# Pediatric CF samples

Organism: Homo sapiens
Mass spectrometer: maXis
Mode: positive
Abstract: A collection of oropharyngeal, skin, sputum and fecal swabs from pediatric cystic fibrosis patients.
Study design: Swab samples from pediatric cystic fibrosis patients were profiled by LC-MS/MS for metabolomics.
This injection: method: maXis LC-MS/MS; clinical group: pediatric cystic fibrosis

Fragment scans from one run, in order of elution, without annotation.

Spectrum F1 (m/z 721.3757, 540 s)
175.141   27
233.229   28
239.025   27
269.059   29
365.131   86
497.195   27
533.308   80
665.313   34
666.308   37
717.463   29
719.438   42
719.476   50
719.530   39
721.375   999

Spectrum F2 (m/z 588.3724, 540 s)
165.014   112
190.995   259
209.005   566
210.009   74
237.000   999
238.004   115
255.011   511
256.014   55
311.076   73

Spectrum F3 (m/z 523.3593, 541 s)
209.077   198
211.089   181
222.176   43
228.128   36
265.106   66
267.119   140
309.278   312
310.277   82
313.269   214
314.274   49
467.256   42
521.260   46
521.341   796
523.355   999

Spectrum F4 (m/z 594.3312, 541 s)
157.119   66
391.209   193
425.146   114
425.212   84
463.195   227
464.195   78
481.203   168
537.263   899
538.267   266
539.274   69
591.321   67
591.430   68
592.323   75
594.332   999

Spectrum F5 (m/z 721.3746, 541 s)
175.127   48
199.126   63
315.032   45
337.107   58
365.137   62
366.140   37
421.217   33
439.343   36
609.260   44
665.308   91
719.351   50
719.400   40
719.459   56
721.376   999

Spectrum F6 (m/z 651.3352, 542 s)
261.107   38
268.016   30
309.277   36
337.103   999
338.103   96
366.138   82
521.202   31
593.292   35
595.271   126
596.272   39
649.349   82
649.462   69
651.334   549

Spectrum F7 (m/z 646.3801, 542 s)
195.026   96
221.007   92
249.000   248
267.010   999
268.018   129
285.024   230
295.004   83
313.017   512
323.076   108
331.025   106
337.105   78
341.083   122
365.133   443
643.476   182

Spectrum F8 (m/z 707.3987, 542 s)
261.106   59
337.099   142
338.109   47
365.133   542
366.142   111
393.296   42
528.427   46
649.320   98
650.323   43
651.330   51
705.380   999
705.512   103
705.607   56
707.396   947

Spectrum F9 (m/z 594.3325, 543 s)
113.058   136
157.114   146
195.101   154
199.129   320
391.210   299
463.196   149
481.199   328
482.201   161
537.262   999
538.267   275
574.543   136
591.316   212
591.423   164
594.331   565

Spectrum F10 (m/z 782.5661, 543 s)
146.977   414
180.984   92
184.070   999
309.278   91
337.099   396
338.112   134
465.326   120
483.364   163
577.521   101
599.517   137
600.505   177
723.481   316
778.502   96
782.562   570

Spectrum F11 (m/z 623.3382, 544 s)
145.116   73
277.208   74
293.023   164
337.100   312
338.104   168
419.321   74
440.404   104
549.257   75
567.270   163
568.293   93
620.443   79
621.333   73
621.414   234
623.336   999

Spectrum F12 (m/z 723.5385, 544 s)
115.072   110
117.086   70
157.120   84
175.130   186
186.122   115
215.153   70
233.172   278
291.215   153
338.104   58
349.254   86
407.298   76
483.350   52
721.377   999
721.474   111

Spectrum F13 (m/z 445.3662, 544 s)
95.045   379
107.078   531
111.076   999
121.095   500
125.128   406
133.096   747
159.114   425
171.113   387
203.146   418
215.138   396
261.186   471
269.184   350
315.092   411
443.331   526

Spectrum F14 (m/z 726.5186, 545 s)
117.087   938
157.119   307
175.130   999
233.173   906
291.214   532
337.102   286
389.251   389
407.300   276
425.313   274
447.289   374
505.334   277
723.388   524
724.393   268
726.513   260

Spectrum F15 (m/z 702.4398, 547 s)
184.071   241
305.062   220
323.072   287
337.097   218
349.053   276
351.071   999
352.077   355
365.135   208
367.063   574
369.077   312
425.143   259
540.459   418
541.462   267
542.435   193

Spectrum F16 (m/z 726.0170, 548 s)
115.071   193
117.087   620
157.118   275
175.129   999
186.120   492
215.143   260
233.172   892
273.184   186
291.216   396
389.247   351
447.296   276
505.330   275
563.374   220
726.017   207

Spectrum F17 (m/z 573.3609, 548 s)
139.038   46
165.013   80
167.029   52
171.025   118
183.028   129
193.014   46
211.020   141
239.015   175
257.026   999
258.028   116
313.089   57
337.103   48
365.129   52

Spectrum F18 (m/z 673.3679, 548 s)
121.096   37
279.119   59
293.026   86
333.129   40
339.032   46
351.141   33
407.202   394
408.201   34
479.254   38
487.170   35
499.241   34
617.324   48
671.456   41
673.365   999

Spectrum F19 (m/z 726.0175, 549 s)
117.088   697
157.118   346
175.130   999
186.120   436
215.145   209
233.173   912
273.185   208
291.216   306
349.254   190
389.251   324
447.293   283
505.335   199
563.378   225
621.420   175

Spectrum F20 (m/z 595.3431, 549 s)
258.029   22
391.205   17
463.192   39
465.211   62
481.200   42
482.200   18
537.268   105
538.268   35
539.278   157
540.288   48
592.418   20
593.328   310
593.393   17
595.343   999

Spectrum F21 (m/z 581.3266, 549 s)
171.024   41
184.163   45
191.177   35
280.253   36
305.132   131
377.184   38
407.198   73
408.205   44
479.257   309
481.273   65
525.264   90
578.409   36
579.374   38
581.328   999

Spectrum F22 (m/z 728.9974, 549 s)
117.087   424
175.128   170
186.120   278
215.141   254
233.171   252
389.249   195
447.292   343
448.296   168
505.332   180
563.376   209
679.452   174
726.477   243
726.516   169
728.998   999

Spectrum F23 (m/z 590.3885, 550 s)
165.014   66
183.025   144
190.995   83
209.006   561
211.020   157
227.012   76
237.000   369
238.004   55
239.016   163
255.013   421
257.026   999
258.030   84
265.066   51
537.260   85

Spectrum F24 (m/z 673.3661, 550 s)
149.058   74
205.047   59
251.125   212
279.122   262
305.058   90
333.127   56
379.135   68
407.203   397
408.208   131
435.199   63
543.226   63
617.306   93
671.466   55
673.366   999

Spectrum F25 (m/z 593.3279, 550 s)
183.024   51
211.018   42
239.012   57
257.027   333
258.029   149
259.029   41
463.196   60
481.204   91
519.249   43
537.263   330
538.269   129
539.272   54
591.390   48
593.330   999

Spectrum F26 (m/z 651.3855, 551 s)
207.005   159
211.092   70
232.984   150
250.993   202
263.065   70
278.988   999
279.990   77
297.002   240
335.053   87
337.102   874
338.105   73
353.062   166
409.119   105
649.429   64

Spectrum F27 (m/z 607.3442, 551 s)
209.076   35
224.995   52
270.023   31
309.130   47
311.296   33
365.136   33
449.330   44
549.266   35
550.286   31
551.284   228
553.257   53
605.334   171
605.397   63
607.342   999

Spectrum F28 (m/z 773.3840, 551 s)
117.086   45
167.101   45
184.070   182
185.082   44
259.028   60
267.093   46
312.225   42
315.097   66
323.140   42
459.323   44
717.340   59
771.488   50
771.552   71
773.384   999

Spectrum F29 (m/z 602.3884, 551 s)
177.015   295
193.011   208
205.010   276
223.020   999
241.035   199
251.015   266
269.025   650
271.009   249
277.066   276
279.088   277
333.125   199
351.141   159
365.133   139
599.448   257

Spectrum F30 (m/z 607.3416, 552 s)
95.084   46
127.109   44
223.019   58
279.230   44
495.218   51
549.269   49
551.284   228
552.282   90
553.262   46
603.902   51
604.425   72
605.322   283
605.402   192
607.344   999
